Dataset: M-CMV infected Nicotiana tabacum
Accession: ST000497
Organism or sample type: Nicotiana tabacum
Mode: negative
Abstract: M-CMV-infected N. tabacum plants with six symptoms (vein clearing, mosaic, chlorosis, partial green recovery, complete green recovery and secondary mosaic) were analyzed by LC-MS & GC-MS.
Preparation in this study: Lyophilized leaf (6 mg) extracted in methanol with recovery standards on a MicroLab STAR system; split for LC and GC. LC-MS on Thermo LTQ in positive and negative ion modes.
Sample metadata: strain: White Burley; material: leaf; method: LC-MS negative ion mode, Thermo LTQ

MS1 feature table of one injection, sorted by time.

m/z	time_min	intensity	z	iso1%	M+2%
625.0	5.91	2.1e3	-	-	-
617.0	5.91	2.1e3	-	-	-
538.6	5.91	1.9e3	-	-	-
955.8	5.91	1.8e3	-	-	-
489.6	5.91	1.4e3	-	-	-
503.6	5.91	1.3e3	-	-	-
435.4	5.91	1.3e3	-	-	-
589.8	5.91	1.2e3	-	-	-
195.1	5.91	8.6e2	-	-	-
555.1	5.92	4.9e3	-	-	-
371.2	5.92	4.5e3	-	-	-
829.5	5.92	3.8e3	-	-	-
876.6	5.92	3.7e3	1	84	-
680.0	5.92	2.8e3	-	-	-
781.6	5.92	2.5e3	-	-	-
597.5	5.92	2.0e3	-	-	-
605.8	5.92	2.0e3	-	-	-
508.6	5.92	1.5e3	-	-	-
132.1	5.92	1.1e3	-	-	-
889.2	5.93	4.9e3	-	-	-
570.2	5.93	4.8e3	-	-	-
557.2	5.93	4.1e3	-	-	-
652.8	5.93	3.6e3	-	-	-
587.7	5.93	3.4e3	-	-	-
369.5	5.93	3.4e3	-	-	-
733.8	5.93	3.0e3	1	45	-
583.0	5.93	2.2e3	-	-	-
539.7	5.93	1.6e3	-	-	-
680.9	5.93	3.6e3	-	-	-
881.5	5.93	2.6e3	-	-	-
243.1	5.93	2.6e3	-	-	-
708.9	5.93	2.4e3	-	-	-
553.5	5.93	2.1e3	-	-	-
528.6	5.93	1.8e3	-	-	-
712.7	5.93	1.5e3	-	-	-
689.6	5.94	3.4e3	-	-	-
927.6	5.94	3.4e3	-	-	-
672.7	5.94	2.2e3	-	-	-
338.6	5.94	1.7e3	-	-	-
265.3	5.94	1.6e3	-	-	-
